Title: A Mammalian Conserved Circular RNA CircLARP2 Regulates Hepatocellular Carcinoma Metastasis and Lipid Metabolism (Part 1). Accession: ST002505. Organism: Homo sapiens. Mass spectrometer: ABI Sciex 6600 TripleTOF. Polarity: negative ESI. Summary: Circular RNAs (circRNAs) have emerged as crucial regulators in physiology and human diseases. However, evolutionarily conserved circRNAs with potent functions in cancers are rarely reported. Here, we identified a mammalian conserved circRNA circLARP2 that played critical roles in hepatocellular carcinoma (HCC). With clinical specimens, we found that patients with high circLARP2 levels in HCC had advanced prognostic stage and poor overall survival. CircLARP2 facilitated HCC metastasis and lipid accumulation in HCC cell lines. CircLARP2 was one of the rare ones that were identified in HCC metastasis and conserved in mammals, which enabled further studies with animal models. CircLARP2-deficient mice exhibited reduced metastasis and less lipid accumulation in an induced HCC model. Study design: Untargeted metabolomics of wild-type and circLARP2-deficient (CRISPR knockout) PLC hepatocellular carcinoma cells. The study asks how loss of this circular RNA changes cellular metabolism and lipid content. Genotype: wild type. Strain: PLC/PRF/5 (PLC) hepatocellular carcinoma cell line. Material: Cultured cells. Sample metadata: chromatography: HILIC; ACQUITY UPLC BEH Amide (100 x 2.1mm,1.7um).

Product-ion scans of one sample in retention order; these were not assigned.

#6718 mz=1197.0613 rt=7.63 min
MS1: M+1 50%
[643.0375:33] [933.0499:33] [948.9766:33] [949.0676:100] [949.0935:100] [949.1195:33] [955.0333:33]

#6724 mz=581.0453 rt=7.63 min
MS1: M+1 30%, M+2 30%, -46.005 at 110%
[78.9601:9] [96.9673:13] [158.9175:9] [176.9320:4] [208.9831:4] [211.0030:4] [238.9726:4] [241.0079:64] [259.0168:4] [282.0232:9] [300.0547:18] [305.0258:4] [320.9668:4] [321.0196:9] [322.0073:9] [323.0267:22] [323.0444:13] [338.9803:100] [339.9874:4] [400.9669:4] [402.9671:4] [402.9868:13] [403.0038:4] [462.0856:34] [462.0977:13] [463.0889:4] [545.0307:4] [563.0256:13] [563.0422:13] [564.0196:4] [581.0416:22]

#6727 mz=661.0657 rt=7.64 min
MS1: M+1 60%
[78.9576:6] [96.9687:3] [158.9228:3] [210.9969:3] [272.9464:3] [276.1197:3] [300.0547:30] [301.0510:3] [312.9443:3] [313.0388:15] [314.0439:3] [322.0375:3] [323.0242:12] [323.0419:6] [323.9973:3] [324.0124:3] [330.2388:3] [337.0453:3] [341.9983:6] [360.0112:15] [360.1099:6] [379.9997:6] [380.0188:6] [421.9630:9] [439.9747:23] [457.9898:12] [527.0668:15] [540.0396:15] [545.0832:9] [625.0078:6] [625.0535:73] [626.0516:6] [643.0447:100] [644.0463:6] [644.0784:6] [661.0634:82]

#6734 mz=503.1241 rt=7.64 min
[78.9589:9] [96.9701:12] [158.9247:2] [180.9866:7] [210.9949:2] [281.9997:2] [282.0374:25] [298.9484:2] [300.0475:29] [323.0319:19] [361.1427:2] [383.0023:2] [402.0680:2] [402.0849:7] [406.0023:2] [410.9921:5] [458.9648:2] [503.1221:100]

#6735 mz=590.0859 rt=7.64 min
[78.9626:8] [96.9701:8] [115.0058:3] [155.0462:3] [270.9653:3] [271.0602:10] [282.0398:5] [289.0656:3] [300.0426:100] [301.0511:5] [323.0092:3] [323.0269:10] [341.9984:3] [345.9648:3] [346.0511:24] [384.9738:3] [384.9875:3] [503.1063:10] [503.1284:16] [504.1343:3] [546.1140:3] [554.0001:3] [554.0233:8] [572.1849:3] [572.2252:3]

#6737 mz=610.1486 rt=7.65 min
[78.9613:5] [96.9729:10] [168.0015:1] [198.9917:1] [263.9132:1] [282.0351:2] [290.0891:1] [299.1039:1] [300.0499:100] [301.0341:1] [301.0487:3] [301.0584:1] [302.0540:1] [306.0674:1] [319.0490:4] [320.0612:1] [325.0276:1] [380.0107:2] [386.9779:1] [387.9875:1] [512.1033:1]

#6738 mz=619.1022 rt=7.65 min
[96.9729:28] [158.9211:14] [176.9302:28] [273.9503:14] [277.0218:28] [282.0304:14] [282.0493:28] [290.9608:14] [295.0255:28] [300.0475:100] [301.0389:14] [313.0339:14] [318.0032:14] [318.9938:14] [323.0168:14] [323.0370:28] [346.0615:14] [362.0084:28] [375.0038:28] [377.9947:14] [380.0272:28] [384.9820:56] [396.0135:14] [402.9785:28] [402.9898:28] [601.0629:14]

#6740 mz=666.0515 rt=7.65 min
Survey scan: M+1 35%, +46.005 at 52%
[96.9646:10] [300.0475:42] [300.0597:10] [323.0319:21] [332.9101:10] [360.0007:10] [384.9793:21] [421.9401:10] [444.9492:21] [462.9591:21] [545.0703:10] [550.0516:21] [568.0414:10] [625.0467:21] [629.9886:10] [643.0021:10] [643.0270:21] [643.0449:21] [643.0698:21] [648.0251:63] [649.0521:10] [661.0673:21] [666.0515:100]

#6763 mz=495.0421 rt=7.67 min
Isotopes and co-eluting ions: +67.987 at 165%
[78.9601:27] [96.9715:7] [128.0388:2] [138.9761:5] [150.9739:2] [192.9959:5] [211.0009:10] [247.0242:2] [250.9130:2] [280.0257:5] [285.0731:2] [300.0425:25] [301.0461:2] [305.0062:2] [314.9061:2] [323.0242:100] [324.0352:5] [334.9282:2] [344.9618:2] [346.9245:5] [364.9792:12] [382.9856:10] [435.9813:2] [444.9402:2] [458.9616:7]

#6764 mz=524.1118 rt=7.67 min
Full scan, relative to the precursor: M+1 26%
[74.0229:7] [78.9626:14] [86.0170:7] [96.9687:7] [105.9917:7] [125.0341:7] [128.0293:14] [143.0439:7] [153.0719:7] [160.0070:21] [169.0594:7] [170.0419:7] [175.0158:29] [177.0311:14] [179.0484:29] [185.0430:14] [185.0564:21] [197.0618:14] [210.0896:7] [210.1018:7] [211.0071:7] [219.0549:14] [228.0994:7] [239.0660:7] [254.0768:21] [272.0835:55] [296.0883:14] [300.0522:21] [304.0646:41] [306.0746:100] [313.0462:14] [314.0987:21] [323.0217:36] [330.0677:14] [346.0614:29] [348.0823:90]

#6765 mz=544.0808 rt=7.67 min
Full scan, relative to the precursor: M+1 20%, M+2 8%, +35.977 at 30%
[78.9613:9] [96.9715:4] [128.0293:2] [189.9918:2] [198.9976:4] [241.0145:9] [243.0124:2] [254.0790:2] [272.0812:4] [282.0255:2] [296.0931:2] [300.0498:100] [301.0461:2] [303.3422:2] [304.0548:4] [306.0795:2] [307.0760:2] [322.9863:2] [323.0217:4] [338.9803:2] [346.0457:2] [346.0640:4] [348.0823:7] [348.0927:2] [432.0032:2] [524.1064:2]

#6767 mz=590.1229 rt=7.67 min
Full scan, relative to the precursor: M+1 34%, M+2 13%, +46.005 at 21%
[78.9588:7] [96.0081:1] [96.9660:3] [96.9756:4] [115.0057:3] [132.0316:3] [168.0324:4] [198.9976:4] [227.0671:3] [229.0022:1] [243.0211:1] [252.9604:1] [271.0369:3] [271.0577:16] [272.0580:1] [282.0326:3] [289.0679:3] [299.0916:1] [299.1086:1] [300.0474:100] [301.0608:4] [323.0141:3] [323.0318:4] [324.0225:1] [346.0614:8] [350.9246:1] [444.0070:1] [444.0189:3] [456.0223:1] [456.0403:1] [553.9470:1] [554.0032:1] [554.0263:1]

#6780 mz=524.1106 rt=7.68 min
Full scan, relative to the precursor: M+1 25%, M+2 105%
[74.0229:7] [96.9715:15] [128.0356:18] [143.0423:27] [160.0070:18] [175.0195:7] [177.0367:7] [179.0484:7] [182.0978:7] [185.0564:21] [185.0621:11] [185.0697:7] [197.0598:7] [210.0936:11] [219.0466:15] [226.0793:7] [239.0660:7] [254.0813:18] [264.0273:7] [272.0905:33] [282.0232:11] [282.0397:7] [286.0513:11] [288.0654:7] [296.0859:15] [296.1004:11] [300.0450:18] [304.0548:74] [306.0820:100] [307.0809:11] [314.0962:18] [338.0521:7] [346.0640:18] [348.0901:50] [503.1282:32] [524.1031:21]

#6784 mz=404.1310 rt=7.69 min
[78.9601:76] [96.9701:21] [100.0424:5] [102.0565:5] [110.0235:11] [111.0161:11] [126.0560:11] [128.0373:35] [132.0269:5] [146.0476:100] [151.0862:5] [158.9105:5] [167.0431:5] [171.0035:5] [174.9434:11] [179.0466:5] [197.0540:16] [200.9370:5] [213.0860:5] [239.0727:16] [244.0277:11] [257.0668:5] [257.0780:5] [270.0963:5] [275.0794:5] [275.0934:11] [282.1059:5] [294.0995:5] [301.9978:5] [349.9830:5] [356.1108:5] [367.9975:5] [374.1145:5] [386.1132:5]

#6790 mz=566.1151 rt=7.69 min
[74.0266:2] [78.9589:8] [96.9715:5] [128.0357:4] [143.0541:2] [158.9300:4] [183.0719:2] [210.0897:2] [211.0010:4] [212.0003:2] [227.0629:2] [241.0058:5] [261.0562:4] [272.0883:5] [272.9535:2] [280.0187:4] [281.0331:2] [300.0426:4] [304.0574:10] [306.0305:2] [306.0723:19] [320.9694:5] [321.9746:2] [322.0225:2] [323.0319:84] [324.0277:100] [325.0327:9] [384.9738:14] [384.9958:4] [385.9918:7] [388.0788:2] [390.0966:4] [402.9955:4] [403.9890:4] [404.0172:2] [566.1141:5]

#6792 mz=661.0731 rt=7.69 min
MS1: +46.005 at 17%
[78.9601:5] [96.9729:9] [176.9265:5] [210.9969:5] [214.0141:5] [282.0327:9] [300.0402:97] [313.0339:5] [323.0294:14] [323.9948:5] [341.9932:14] [346.0406:5] [360.0034:14] [360.0220:14] [380.0299:9] [384.9710:9] [385.9614:9] [398.8540:5] [403.9494:5] [421.9517:9] [426.0051:5] [439.9867:37] [457.9870:14] [527.0638:38] [540.0463:14] [545.0801:14] [545.1031:9] [607.0270:14] [607.0512:9] [625.0327:100] [626.0272:9] [643.0591:94] [644.0573:19] [644.0822:9] [652.0555:19] [661.0745:81]

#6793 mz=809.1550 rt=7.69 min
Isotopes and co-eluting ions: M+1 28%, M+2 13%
[78.9589:1] [300.0426:4] [323.0218:1] [323.9923:1] [384.9820:3] [402.9785:2] [403.0124:2] [403.9975:1] [457.9840:1] [463.1617:2] [485.1162:5] [503.1410:1] [509.0585:1] [526.0804:1] [526.1061:1] [527.0573:1] [540.0398:1] [606.0753:2] [625.0151:1] [625.0327:2] [626.0096:1] [643.0556:2] [652.0698:2] [661.0276:1] [661.0601:2] [661.0926:1] [806.5972:2] [809.1492:100]

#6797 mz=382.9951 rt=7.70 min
[78.9589:100] [143.0390:20] [179.0448:20] [181.0225:20] [197.0540:20] [243.0147:20] [243.0388:40] [270.9677:20]

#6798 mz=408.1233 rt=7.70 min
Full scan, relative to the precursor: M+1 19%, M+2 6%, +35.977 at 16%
[78.9551:11] [88.0436:21] [96.9660:11] [98.0260:11] [115.0103:11] [115.0540:32] [132.0398:21] [155.0410:11] [164.0798:11] [170.0420:11] [175.0252:21] [184.0695:11] [185.0545:11] [229.0427:11] [246.0822:11] [272.9558:11] [288.0775:100] [408.1286:11]

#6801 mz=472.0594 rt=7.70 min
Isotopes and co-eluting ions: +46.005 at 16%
[78.9564:24] [96.9701:21] [131.0406:1] [156.9381:4] [171.0108:3] [172.0709:3] [174.9453:1] [198.9977:10] [218.8929:1] [225.0180:3] [226.0139:1] [226.0414:1] [243.0169:1] [250.9131:3] [264.0228:1] [282.0280:3] [285.0281:1] [299.1233:1] [300.0500:100] [301.0536:4] [301.2608:1] [302.0442:3] [302.0662:1] [305.9838:3] [323.9973:5] [341.9958:3] [385.9503:3] [403.9551:3] [417.9779:3] [421.9719:4] [429.1285:3] [435.9844:4] [447.0799:4] [447.1126:3] [453.9814:3] [453.9903:3]

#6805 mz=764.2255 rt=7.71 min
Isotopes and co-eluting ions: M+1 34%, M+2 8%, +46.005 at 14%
[78.9564:5] [96.9701:5] [134.0495:10] [146.0510:5] [198.9937:5] [211.0010:10] [282.0374:5] [300.0548:100] [301.0463:5] [323.0395:20] [346.0537:10] [463.0740:5] [463.1677:91] [464.1450:5] [464.1753:5] [517.0183:5] [554.0662:5] [572.1042:5] [582.1771:5] [634.0758:5] [652.0698:32] [652.1237:10] [764.2368:20]

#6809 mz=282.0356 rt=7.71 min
[78.9576:100] [96.9715:60] [171.0035:10] [232.9208:10]

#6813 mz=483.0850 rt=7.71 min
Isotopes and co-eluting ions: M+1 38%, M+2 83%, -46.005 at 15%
[78.9576:40] [96.9646:20] [100.0396:20] [114.0524:20] [115.0043:20] [115.0540:20] [127.0471:20] [128.0405:40] [132.0156:20] [143.0272:20] [143.0440:40] [144.0339:40] [146.0409:20] [160.0017:20] [160.0124:20] [169.0577:20] [175.0104:20] [177.0331:20] [178.0216:80] [179.0448:40] [180.0389:40] [197.0560:60] [210.9990:20] [252.0518:20] [253.0455:40] [254.0792:60] [256.0900:20] [260.9042:20] [272.0791:40] [274.0946:20] [286.0444:20] [300.0524:40] [304.0501:100] [306.0748:20] [307.0761:20] [446.9730:20]

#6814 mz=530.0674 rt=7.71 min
[78.9601:19] [96.9715:12] [100.0424:2] [129.0250:2] [138.9745:2] [143.0424:2] [150.9774:2] [154.0454:2] [171.0035:2] [198.9957:5] [210.9909:2] [228.9556:3] [228.9704:2] [229.0066:5] [254.0770:2] [272.0860:2] [282.0375:5] [290.9058:2] [299.1088:2] [300.0524:100] [301.0463:3] [304.0550:2] [308.9651:2] [316.0418:2] [432.0794:2] [493.9798:2]

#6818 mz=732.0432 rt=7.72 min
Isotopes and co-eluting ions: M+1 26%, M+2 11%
[150.0397:2] [158.9229:5] [243.0279:2] [300.0354:2] [300.0524:2] [304.9843:4] [344.0361:7] [346.0590:2] [362.0432:5] [363.0518:2] [384.9793:21] [385.9891:4] [396.1394:4] [402.9899:4] [408.0123:18] [408.1173:2] [424.0093:9] [424.0296:4] [425.9907:2] [426.0313:4] [442.0169:18] [464.9416:4] [464.9719:2] [467.1195:2] [487.9553:4] [588.0641:31] [588.1084:2] [589.0765:4] [634.0723:2] [714.0060:2] [715.0201:2] [729.7259:2] [732.0355:100]

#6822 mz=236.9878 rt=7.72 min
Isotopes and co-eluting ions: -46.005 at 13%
[42.9990:67] [43.0055:33] [72.0154:33] [78.9601:100] [120.9762:67] [120.9963:33] [138.9878:67] [158.9583:33] [174.9732:33]

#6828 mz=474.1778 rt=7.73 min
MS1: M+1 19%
[78.9576:27] [96.9702:100] [111.0162:9] [128.0325:36] [128.0389:18] [129.0377:9] [168.9901:36] [199.0036:9] [208.1147:18] [213.0861:18] [216.0850:9] [226.1175:36] [227.1011:18] [229.0023:9] [231.0888:9] [234.9066:9] [239.0684:9] [242.0803:18] [243.0235:9] [244.0234:9] [244.1244:9] [265.1176:9] [281.0897:9] [294.0730:9] [298.1497:18] [300.0476:81] [301.0463:18] [302.0467:18] [302.0614:27] [305.0457:9] [325.9808:9] [327.1235:9] [342.1258:27] [358.1635:27] [359.1454:27] [474.1795:36]

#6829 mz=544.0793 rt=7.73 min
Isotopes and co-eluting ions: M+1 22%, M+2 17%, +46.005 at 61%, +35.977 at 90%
[78.9639:9] [96.9702:9] [128.0357:2] [158.9105:2] [168.9938:2] [196.9790:2] [199.0056:7] [199.0215:2] [204.0402:2] [226.1217:4] [227.1053:2] [240.9928:2] [241.0081:7] [243.0082:4] [243.0235:4] [251.9380:2] [282.0352:4] [284.0019:2] [300.0451:100] [300.0889:2] [301.0488:4] [302.0443:2] [320.9846:5] [322.9890:2] [338.9804:2] [339.9824:2] [359.1481:2] [359.1641:2] [429.1839:4] [432.0297:2] [474.1642:2] [526.9381:2]

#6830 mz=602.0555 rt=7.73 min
[78.9614:8] [96.9715:6] [158.9265:12] [176.9377:3] [199.0036:9] [282.0446:4] [283.0531:3] [299.1064:2] [300.0451:100] [301.0536:98] [302.0516:4] [359.9874:3] [360.9558:3] [377.9975:11] [380.0026:4] [381.0085:2] [381.9883:2] [402.9927:6]

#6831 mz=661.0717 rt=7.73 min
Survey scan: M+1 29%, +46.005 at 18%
[78.9564:6] [96.9591:3] [96.9757:3] [176.9359:6] [198.9957:3] [200.0000:3] [264.0092:3] [299.1015:3] [300.0476:100] [301.0488:35] [302.0492:6] [313.0464:3] [314.0441:6] [323.0168:6] [323.9898:3] [342.0089:9] [346.0485:6] [359.9981:9] [360.0168:6] [378.0030:9] [380.0053:3] [421.9748:9] [439.9720:12] [457.9750:6] [457.9991:6] [527.0833:21] [527.1091:6] [540.0366:9] [540.0562:6] [583.0930:6] [607.0410:9] [625.0398:47] [626.0625:6] [643.0414:45] [644.0538:6] [661.0638:31]

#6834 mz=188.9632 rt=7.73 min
[78.9626:100] [138.9264:14] [156.9362:5]

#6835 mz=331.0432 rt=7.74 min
[74.0289:3] [78.9588:100] [96.0081:3] [96.9701:7] [110.9835:3] [115.0012:7] [138.9247:3] [150.9652:3] [150.9825:14] [159.0078:7] [170.9538:7] [174.9638:7] [185.0544:3] [185.0640:3] [214.9545:7] [214.9689:10] [241.0079:7] [259.0258:48] [259.0462:3]

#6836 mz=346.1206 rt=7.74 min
[78.9613:100] [88.0423:2] [96.9687:37] [115.0072:2] [128.0324:5] [134.0478:14] [135.0502:2] [138.9827:3] [150.9808:3] [155.0794:2] [192.9920:3] [199.0709:4] [210.9989:3] [259.0213:2]

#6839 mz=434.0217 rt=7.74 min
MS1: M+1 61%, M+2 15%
[78.9576:94] [96.9701:92] [110.9865:11] [131.0373:34] [157.0137:11] [175.0232:11] [192.9861:23] [198.9995:23] [211.0050:23] [212.9341:23] [243.0299:34] [258.0182:11] [282.0396:23] [282.0515:11] [300.0522:100] [323.0317:65] [346.0482:11] [346.0666:11] [354.1062:11] [401.9776:11]

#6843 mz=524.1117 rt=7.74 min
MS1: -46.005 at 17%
[78.9538:7] [96.9687:7] [128.0308:13] [141.0611:7] [143.0406:13] [160.0034:7] [170.0364:7] [171.0695:7] [177.0329:7] [179.0484:13] [180.9978:13] [185.0525:13] [197.0440:7] [198.9995:7] [208.0740:7] [210.0834:7] [219.0341:7] [226.0793:7] [231.0437:7] [254.0768:7] [259.0213:7] [272.0881:27] [282.0302:13] [284.9496:7] [288.0606:13] [300.0473:33] [300.0644:13] [301.0461:7] [304.0547:100] [306.0721:38] [348.0743:7] [371.1523:7] [403.1391:13] [485.1128:20] [503.1186:46] [524.1127:13]

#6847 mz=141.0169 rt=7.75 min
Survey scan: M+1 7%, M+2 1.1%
[59.0190:100] [122.9048:3]

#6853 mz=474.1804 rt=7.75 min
[78.9626:78] [96.9646:16] [96.9770:31] [113.0357:16] [128.0356:31] [132.0332:16] [138.9827:16] [150.9773:16] [168.0233:16] [168.9882:47] [174.9508:16] [198.9896:16] [208.1085:16] [226.1173:62] [226.1321:16] [227.0924:16] [229.0362:16] [230.0133:16] [242.0736:16] [298.1349:16] [300.0522:100] [301.0461:16] [302.0440:31] [302.0563:31] [325.9907:16] [340.0702:16] [341.1360:16] [358.1632:31] [359.1479:31] [359.1638:31] [456.1542:31] [474.1791:62]

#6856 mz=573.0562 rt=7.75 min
[78.9588:10] [96.9715:17] [134.0445:5] [134.0510:3] [171.0108:3] [176.9320:3] [187.0266:3] [198.9956:5] [213.0982:3] [226.0011:3] [228.0124:3] [272.0093:16] [272.0534:3] [273.0021:3] [273.0392:5] [282.0373:5] [299.1329:3] [300.0473:100] [306.0672:3] [313.0486:5] [323.0267:5] [324.0301:3] [329.0346:3] [386.1682:5] [438.0462:3] [484.1662:3] [529.1882:3] [532.1760:5] [550.1436:3] [550.1897:3] [555.2208:3]

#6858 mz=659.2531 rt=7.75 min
[155.0409:5] [173.0583:10] [214.0695:5] [282.0538:5] [300.0400:10] [312.0327:5] [313.0462:10] [322.0475:100] [323.0115:5] [340.0702:5] [352.1522:61] [353.1417:5] [368.9980:5] [370.1298:5] [370.1568:31] [387.1767:10] [387.1933:10] [426.0194:5] [465.6960:5] [467.1769:90] [468.1797:5] [484.2064:10] [485.1685:5] [489.9994:5] [502.2271:10] [540.0460:5] [623.2139:20] [641.2321:81] [642.2252:10] [642.2466:10] [642.2715:5]

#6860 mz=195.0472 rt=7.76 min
[59.0136:50] [75.0078:100] [78.9638:100] [116.9244:50] [176.8890:50]
